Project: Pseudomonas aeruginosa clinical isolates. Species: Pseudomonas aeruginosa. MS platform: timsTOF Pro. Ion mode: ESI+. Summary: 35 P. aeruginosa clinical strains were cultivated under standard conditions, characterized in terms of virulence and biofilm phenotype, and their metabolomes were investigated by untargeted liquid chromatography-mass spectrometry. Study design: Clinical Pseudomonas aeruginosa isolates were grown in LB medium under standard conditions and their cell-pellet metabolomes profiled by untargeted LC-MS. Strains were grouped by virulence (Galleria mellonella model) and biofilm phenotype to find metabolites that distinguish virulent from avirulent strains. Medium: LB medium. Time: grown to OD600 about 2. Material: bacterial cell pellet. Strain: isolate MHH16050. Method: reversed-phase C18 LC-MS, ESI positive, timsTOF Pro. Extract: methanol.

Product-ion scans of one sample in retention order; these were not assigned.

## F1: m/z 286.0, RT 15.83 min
286.0 100%
159.1 39%
172.0 33%
130.2 9%
286.0 5%
144.1 5%
160.1 4%
173.0 4%
145.1 3%
158.1 3%

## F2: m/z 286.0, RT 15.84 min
286.0 100%
159.1 37%
172.0 31%
130.2 8%
158.1 5%
160.1 3%
185.9 3%
173.0 2%
183.9 2%
120.3 2%

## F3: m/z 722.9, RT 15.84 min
578.6 100%
579.6 39%
95.5 22%
67.7 19%
69.7 16%
55.8 14%
83.6 13%
81.6 12%
93.5 9%
96.5 7%

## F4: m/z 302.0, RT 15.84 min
302.1 100%
159.1 18%
144.2 17%
186.0 17%
158.1 15%
59.8 13%
142.1 12%
172.0 11%
127.2 11%
85.6 10%

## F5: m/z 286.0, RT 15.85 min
286.0 100%
159.1 38%
172.0 29%
130.2 11%
158.1 5%
120.3 4%
173.0 3%
160.1 3%
145.1 3%
186.0 3%

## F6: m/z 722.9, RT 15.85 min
578.6 100%
579.6 31%
580.6 20%
69.7 18%
81.6 18%
55.8 18%
95.5 16%
109.4 14%
83.6 13%
93.5 12%

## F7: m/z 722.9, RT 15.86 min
578.6 100%
579.6 41%
580.6 19%
67.7 16%
81.6 16%
95.5 16%
69.7 14%
55.8 14%
57.8 9%
83.6 8%

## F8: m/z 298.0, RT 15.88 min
298.0 100%
172.0 58%
159.1 18%
298.2 10%
145.1 7%
173.0 4%
130.2 4%
183.9 4%
120.2 3%
74.7 3%

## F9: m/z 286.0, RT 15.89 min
286.0 100%
159.1 31%
172.0 25%
130.2 5%
120.3 4%
158.1 3%
160.1 3%
173.0 3%
186.0 3%
68.7 2%

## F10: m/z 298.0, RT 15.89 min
298.0 100%
172.0 79%
159.1 41%
173.0 11%
145.1 7%
130.2 7%
185.9 6%
182.9 6%
120.3 4%
74.7 4%

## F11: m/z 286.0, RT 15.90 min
286.0 100%
159.1 42%
172.0 34%
130.2 10%
158.1 6%
120.3 6%
160.1 5%
173.0 5%
144.1 3%
185.9 2%

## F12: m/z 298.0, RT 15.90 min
298.0 100%
172.0 100%
159.1 33%
130.2 14%
173.0 11%
183.9 6%
145.1 6%
197.9 5%
160.1 5%
144.1 4%

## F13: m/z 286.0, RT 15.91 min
286.0 100%
159.1 47%
172.0 43%
130.2 13%
186.0 5%
286.0 4%
160.1 4%
145.1 3%
173.0 3%
158.1 3%

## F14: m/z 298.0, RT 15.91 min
298.0 100%
172.0 91%
159.1 28%
173.0 11%
130.2 10%
145.1 8%
158.1 6%
144.1 5%
120.3 5%
160.1 5%

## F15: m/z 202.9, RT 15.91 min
184.9 100%
202.9 50%
77.6 36%
105.4 13%
140.1 12%
167.0 10%
89.5 9%
130.2 9%
130.2 9%
128.2 9%

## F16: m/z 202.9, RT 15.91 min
184.9 100%
202.9 67%
77.6 21%
105.4 14%
130.2 10%
67.7 9%
141.1 8%
185.9 8%
117.3 7%
80.6 7%

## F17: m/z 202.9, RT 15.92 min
184.9 100%
202.9 54%
185.9 11%
82.6 8%
130.2 8%
105.4 6%
107.4 6%
168.0 6%
85.5 6%
157.1 6%

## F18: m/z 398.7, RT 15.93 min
81.6 100%
193.9 33%
164.1 19%
191.9 16%
165.1 14%
70.7 13%
136.2 13%
95.5 12%
311.1 11%
312.0 11%

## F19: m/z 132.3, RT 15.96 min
86.6 100%
87.6 22%
69.7 18%
88.5 9%
57.8 8%
70.7 8%
53.8 8%
132.1 6%
116.3 5%
87.0 4%

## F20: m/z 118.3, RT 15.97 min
72.7 100%
118.3 16%
55.8 14%
59.7 9%
91.5 7%
58.8 7%
73.7 6%
91.4 4%

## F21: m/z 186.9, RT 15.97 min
186.9 100%
118.3 61%
144.2 32%
116.3 31%
92.5 27%
120.3 16%
184.9 14%
171.0 14%
105.4 14%
143.1 13%

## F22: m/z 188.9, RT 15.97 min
189.0 100%
91.5 52%
171.0 43%
116.3 22%
118.3 21%
143.2 19%
154.1 15%
124.3 13%
115.4 13%
55.8 12%

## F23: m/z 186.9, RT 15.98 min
118.3 100%
186.9 84%
91.5 37%
171.0 37%
116.3 29%
120.3 29%
145.1 25%
143.2 24%
144.2 21%
115.3 19%

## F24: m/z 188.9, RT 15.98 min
188.9 100%
171.0 66%
118.3 40%
89.5 25%
143.2 25%
106.4 22%
65.7 22%
116.3 22%
132.2 17%
117.3 17%

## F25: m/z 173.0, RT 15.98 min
173.0 100%
144.1 16%
105.4 7%
81.6 6%
117.3 6%
91.5 5%
77.6 5%
106.4 5%
130.2 5%
71.7 5%

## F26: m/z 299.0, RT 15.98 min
172.0 100%
159.1 35%
299.1 18%
173.0 16%
130.2 12%
158.1 12%
74.7 11%
68.7 7%
115.3 7%
138.3 7%

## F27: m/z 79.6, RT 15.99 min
64.7 100%
79.6 63%
61.8 16%
62.8 9%
77.6 6%
66.2 6%
47.8 4%
59.7 4%
65.7 3%

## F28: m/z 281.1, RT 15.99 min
281.1 100%
97.5 28%
84.6 16%
111.4 8%
225.9 8%
157.0 8%
223.0 7%
168.9 7%
174.0 7%
237.0 7%

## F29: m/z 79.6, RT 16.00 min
64.7 100%
79.6 73%
47.8 18%
63.7 10%
61.8 9%
61.2 5%
58.7 3%
65.0 3%

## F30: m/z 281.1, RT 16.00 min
281.1 100%
84.6 54%
97.5 39%
72.7 14%
65.7 13%
154.1 13%
70.7 13%
98.5 12%
170.0 9%
195.0 9%

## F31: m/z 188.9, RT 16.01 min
189.0 100%
171.0 50%
117.3 14%
118.3 4%
172.0 4%
91.5 3%
154.1 3%
106.9 3%
106.4 3%
65.7 3%

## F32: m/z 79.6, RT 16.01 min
79.6 100%
64.7 55%
61.7 13%
56.7 13%
61.8 12%
63.7 7%
50.3 5%

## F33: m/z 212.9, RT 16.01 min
212.9 100%
169.0 40%
197.9 40%
170.0 32%
184.9 12%
128.2 10%
68.7 8%
115.3 8%
167.0 8%
128.2 8%

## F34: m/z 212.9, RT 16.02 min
212.9 100%
169.0 49%
197.9 24%
170.0 19%
69.7 9%
55.8 8%
86.6 8%
144.2 7%
101.4 6%
198.9 5%

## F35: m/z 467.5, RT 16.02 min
325.2 100%
55.8 24%
69.7 18%
134.2 17%
83.6 17%
260.8 14%
86.6 13%
222.7 13%
183.9 12%
228.9 12%

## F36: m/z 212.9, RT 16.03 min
212.9 100%
169.0 36%
197.9 25%
170.0 14%
144.2 14%
212.9 9%
185.0 9%
155.1 8%
83.6 8%
128.2 8%

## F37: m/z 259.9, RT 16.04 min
259.9 100%
146.1 33%
187.9 28%
175.0 20%
147.1 14%
104.4 10%
185.9 10%
234.8 9%
160.1 9%
188.0 8%

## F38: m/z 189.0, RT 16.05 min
189.0 100%
118.3 70%
89.5 25%
171.0 23%
143.2 23%
169.0 14%
91.5 13%
144.2 10%
65.7 9%
91.5 8%

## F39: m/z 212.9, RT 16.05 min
212.9 100%
169.0 44%
197.9 33%
170.0 32%
70.7 18%
116.3 15%
89.5 15%
131.2 15%
155.1 14%
128.2 14%

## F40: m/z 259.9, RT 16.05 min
259.9 100%
146.1 46%
147.1 43%
175.0 22%
228.7 20%
99.5 13%
120.3 11%
130.2 11%
167.0 9%
158.1 9%

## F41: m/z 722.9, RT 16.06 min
578.6 100%
579.6 57%
55.8 52%
83.6 44%
97.5 20%
69.7 15%
237.0 15%
95.5 12%
124.2 10%
135.3 9%

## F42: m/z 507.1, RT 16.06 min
194.8 100%
311.1 30%
69.7 10%
196.8 9%
195.8 8%
95.5 8%
67.7 7%
155.1 6%
81.6 6%
312.1 5%

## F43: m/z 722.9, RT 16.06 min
578.6 100%
579.6 34%
83.6 20%
69.7 16%
580.6 16%
55.8 10%
122.3 6%
209.9 6%
79.6 6%
84.6 6%

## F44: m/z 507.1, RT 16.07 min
194.8 100%
95.5 15%
311.1 14%
57.8 8%
312.1 8%
93.5 7%
135.3 7%
507.1 6%
103.4 6%
69.7 5%

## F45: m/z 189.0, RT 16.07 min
189.0 100%
171.0 34%
91.5 12%
118.3 11%
143.2 10%
169.0 9%
115.3 6%
131.2 5%
65.7 5%
90.5 5%

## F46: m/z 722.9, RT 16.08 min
578.6 100%
579.6 24%
69.7 20%
109.4 14%
81.6 12%
55.8 10%
57.8 10%
121.3 10%
580.6 9%
95.5 6%

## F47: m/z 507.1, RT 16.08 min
194.8 100%
311.1 21%
69.7 16%
312.1 6%
97.5 5%
290.0 5%
57.8 5%
55.8 4%
95.5 4%
192.9 4%

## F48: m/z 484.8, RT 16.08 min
311.1 100%
69.7 21%
83.6 14%
135.2 10%
312.1 9%
93.5 9%
67.7 8%
57.8 6%
79.6 6%
99.4 6%

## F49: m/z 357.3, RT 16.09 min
357.3 100%
357.4 16%
255.9 11%
70.7 10%
71.7 10%
161.0 10%
91.5 9%
100.5 9%
224.9 9%
99.5 8%

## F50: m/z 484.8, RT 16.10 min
311.1 100%
69.7 23%
83.6 16%
57.8 15%
312.1 13%
55.8 12%
99.4 11%
137.2 10%
121.3 9%
219.0 9%

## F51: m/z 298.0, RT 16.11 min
159.1 100%
184.9 49%
183.9 44%
298.0 39%
185.9 29%
166.0 22%
116.3 21%
160.1 20%
105.4 20%
172.0 20%

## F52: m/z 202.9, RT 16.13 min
184.9 100%
202.9 21%
130.2 17%
82.6 15%
105.4 11%
67.7 11%
103.4 10%
130.2 10%
90.5 10%
85.5 9%

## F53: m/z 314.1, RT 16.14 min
314.1 100%
158.1 39%
182.9 38%
183.9 34%
195.9 24%
130.2 23%
146.1 19%
159.0 18%
259.0 18%
145.1 17%

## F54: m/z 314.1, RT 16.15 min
314.1 100%
159.1 21%
197.9 20%
182.9 16%
183.9 14%
91.5 13%
158.1 11%
156.1 11%
57.8 10%
170.0 9%

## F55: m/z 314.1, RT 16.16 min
314.1 100%
158.1 27%
91.5 25%
183.9 22%
182.9 21%
156.1 15%
314.1 15%
159.1 14%
197.9 14%
57.8 12%

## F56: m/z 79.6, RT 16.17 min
64.7 100%
47.8 41%
61.7 13%
56.8 8%
65.7 8%
61.7 8%
63.7 8%
62.7 7%
59.3 6%
62.8 6%

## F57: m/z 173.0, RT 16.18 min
173.0 100%
117.3 12%
103.4 10%
91.5 9%
118.3 9%
77.6 6%
155.1 5%
104.4 4%
129.2 4%
106.4 4%

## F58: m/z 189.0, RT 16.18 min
189.0 100%
171.0 34%
118.3 16%
116.3 7%
145.2 7%
168.0 7%
169.0 6%
158.0 6%
91.5 6%
130.2 6%

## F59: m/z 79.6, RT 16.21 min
64.7 100%
79.6 50%
61.8 22%
51.8 6%
59.3 6%
49.8 5%
63.7 5%
50.3 5%
47.8 5%
46.8 4%

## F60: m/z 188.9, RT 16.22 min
189.0 100%
171.0 45%
91.5 20%
154.1 18%
118.3 13%
130.2 7%
68.7 6%
89.5 6%
143.2 6%
117.3 5%

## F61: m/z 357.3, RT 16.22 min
357.3 100%
357.4 24%
91.5 15%
121.3 14%
271.9 12%
299.0 11%
95.5 10%
196.9 10%
57.8 10%
289.9 9%

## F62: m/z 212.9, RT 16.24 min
212.9 100%
169.0 57%
144.2 37%
197.9 37%
170.0 34%
144.1 21%
83.6 18%
59.8 13%
142.2 13%
83.6 11%

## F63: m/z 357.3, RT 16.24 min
357.3 100%
357.4 26%
91.5 23%
61.8 12%
256.8 12%
78.6 10%
73.7 9%
116.3 9%
220.7 9%
311.0 9%

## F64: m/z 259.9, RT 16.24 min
259.9 100%
146.1 40%
175.0 27%
104.4 12%
55.8 12%
187.9 11%
167.9 10%
93.5 10%
118.3 9%
167.0 9%

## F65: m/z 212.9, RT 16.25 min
212.9 100%
169.0 28%
197.9 25%
170.0 18%
81.6 6%
115.3 4%
141.1 4%
144.1 4%
109.4 4%
192.9 4%

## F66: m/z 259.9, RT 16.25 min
259.9 100%
147.1 29%
175.0 27%
146.1 26%
187.9 21%
119.3 10%
196.4 10%
57.7 8%
132.2 8%
83.5 8%

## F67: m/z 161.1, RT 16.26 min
161.1 100%
121.3 30%
130.2 25%
132.2 20%
146.1 19%
91.5 18%
133.2 18%
161.1 15%
104.4 13%
115.3 12%

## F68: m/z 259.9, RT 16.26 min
259.9 100%
147.1 42%
146.1 36%
175.0 21%
187.9 13%
161.0 11%
176.0 10%
55.8 9%
147.1 9%
174.0 9%

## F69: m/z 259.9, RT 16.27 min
259.9 100%
146.1 15%
147.1 13%
175.0 10%
187.9 8%
71.7 7%
85.6 5%
177.8 5%
84.6 5%
196.8 5%

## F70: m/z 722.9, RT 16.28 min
578.6 100%
579.6 40%
55.8 31%
69.7 17%
95.5 15%
81.6 13%
280.0 12%
67.7 12%
237.0 10%
339.3 10%

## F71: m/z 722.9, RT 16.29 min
578.6 100%
579.6 33%
109.4 11%
83.6 11%
69.7 11%
67.7 10%
580.6 9%
55.8 8%
98.5 8%
81.6 6%

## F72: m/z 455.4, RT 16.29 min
313.2 100%
57.8 51%
314.2 32%
57.8 24%
71.7 18%
257.0 13%
69.7 12%
67.7 10%
109.4 8%
93.5 7%

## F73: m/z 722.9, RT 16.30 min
578.6 100%
579.6 28%
69.7 23%
55.8 20%
57.8 19%
109.4 9%
95.5 8%
83.6 6%
581.6 6%
55.8 6%

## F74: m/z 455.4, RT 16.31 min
313.2 100%
314.2 26%
57.8 14%
239.0 10%
85.6 10%
83.6 9%
257.0 7%
71.7 6%
57.8 5%
81.6 4%

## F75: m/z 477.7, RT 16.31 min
164.0 100%
121.2 81%
434.1 69%
313.2 52%
71.7 23%
79.6 13%
165.0 13%
184.9 13%
222.9 12%
475.7 11%

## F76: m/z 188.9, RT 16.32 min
189.0 100%
171.0 45%
169.0 11%
118.3 10%
172.0 10%
106.4 9%
92.5 7%
91.5 7%
115.3 6%
120.3 6%

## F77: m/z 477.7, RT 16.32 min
313.2 100%
164.0 73%
121.2 73%
71.7 33%
434.1 23%
435.1 22%
57.8 22%
57.8 22%
222.7 17%
315.2 13%

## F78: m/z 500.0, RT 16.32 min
500.0 100%
125.1 38%
91.5 18%
438.1 18%
158.9 17%
103.5 15%
121.2 15%
167.9 15%
137.1 13%
145.1 13%

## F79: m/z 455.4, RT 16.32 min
313.2 100%
314.2 29%
57.8 18%
71.7 10%
95.5 8%
85.6 8%
257.0 6%
57.8 5%
83.6 4%
239.0 4%

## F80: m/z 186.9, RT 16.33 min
186.9 100%
130.1 15%
90.5 13%
75.6 9%
91.5 7%
146.1 7%
92.5 6%
126.2 6%
130.2 6%
69.7 6%

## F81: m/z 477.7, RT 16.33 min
121.2 100%
164.0 98%
313.2 65%
434.1 33%
57.8 18%
57.8 16%
146.1 13%
477.7 11%
314.2 10%
194.8 9%

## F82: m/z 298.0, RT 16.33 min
159.1 100%
172.0 50%
298.0 43%
130.2 34%
183.9 31%
173.0 17%
197.9 17%
145.1 17%
77.6 15%
160.1 14%

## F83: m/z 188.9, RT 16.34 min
189.0 100%
171.0 45%
118.3 38%
169.0 28%
91.5 24%
154.1 17%
116.3 17%
142.2 17%
143.2 12%
146.1 10%

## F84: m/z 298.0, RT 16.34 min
298.0 100%
159.1 85%
183.9 35%
172.0 31%
130.2 18%
154.1 17%
298.2 15%
120.3 14%
197.9 11%
158.0 10%

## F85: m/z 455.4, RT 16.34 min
313.2 100%
314.2 22%
57.8 11%
71.7 9%
95.5 6%
57.8 6%
239.0 5%
85.6 4%
257.0 4%
109.4 3%

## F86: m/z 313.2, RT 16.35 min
172.0 100%
159.1 65%
173.0 25%
313.1 19%
160.1 17%
84.6 16%
57.8 15%
179.0 13%
71.7 12%
131.2 12%

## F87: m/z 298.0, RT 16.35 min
298.0 100%
159.1 52%
197.9 13%
160.0 12%
183.9 12%
172.0 12%
199.9 10%
92.5 10%
156.1 8%
195.9 7%

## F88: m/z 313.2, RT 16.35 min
172.0 100%
173.0 34%
313.1 19%
159.1 17%
57.8 13%
85.6 13%
130.2 12%
145.1 11%
170.9 10%
155.1 9%

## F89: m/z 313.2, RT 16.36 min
172.0 100%
159.1 34%
313.1 20%
85.6 11%
174.0 11%
81.5 10%
143.2 9%
93.5 9%
144.2 9%
157.0 9%

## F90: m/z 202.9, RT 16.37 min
184.9 100%
202.9 39%
185.9 31%
104.4 11%
157.1 10%
86.6 8%
63.7 7%
81.5 7%
85.5 7%
156.1 7%

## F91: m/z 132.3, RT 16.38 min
86.6 100%
71.7 12%
55.8 11%
56.8 10%
69.7 8%
87.6 6%
132.1 6%
70.4 3%

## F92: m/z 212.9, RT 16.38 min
212.9 100%
170.0 71%
169.0 64%
118.3 18%
197.9 17%
114.3 16%
171.0 14%
71.7 13%
93.5 11%
155.1 10%

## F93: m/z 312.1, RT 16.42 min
312.1 100%
159.1 95%
172.0 70%
130.2 29%
198.9 13%
83.6 12%
160.1 11%
173.0 8%
136.2 7%
186.0 7%

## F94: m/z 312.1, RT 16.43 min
312.1 100%
159.1 48%
172.0 44%
130.2 11%
186.0 8%
160.1 7%
197.9 7%
198.9 5%
144.1 4%
120.3 4%

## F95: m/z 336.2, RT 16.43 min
197.9 100%
336.2 57%
182.9 28%
198.9 24%
183.9 12%
211.9 8%
278.4 6%
199.9 6%
108.4 5%
158.1 5%

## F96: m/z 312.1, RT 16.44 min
312.1 100%
172.0 39%
159.1 36%
160.1 7%
197.9 5%
130.2 5%
182.9 4%
183.9 4%
158.1 3%
120.3 3%

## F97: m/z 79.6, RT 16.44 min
64.7 100%
79.6 40%
61.8 13%
60.7 10%
79.6 10%
77.6 9%
47.8 8%
65.0 4%

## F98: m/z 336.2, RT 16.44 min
197.9 100%
182.9 37%
198.9 33%
336.2 30%
182.0 18%
183.9 11%
65.7 8%
276.9 8%
157.1 7%
69.7 6%

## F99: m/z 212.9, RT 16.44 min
212.9 100%
169.0 84%
197.9 27%
170.0 25%
89.4 11%
155.1 11%
129.2 10%
144.2 10%
102.4 9%
70.7 9%

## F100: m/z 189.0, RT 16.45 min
188.9 100%
171.0 35%
132.1 7%
118.3 7%
143.2 7%
169.0 7%
172.0 6%
91.5 6%
103.4 5%
65.7 5%
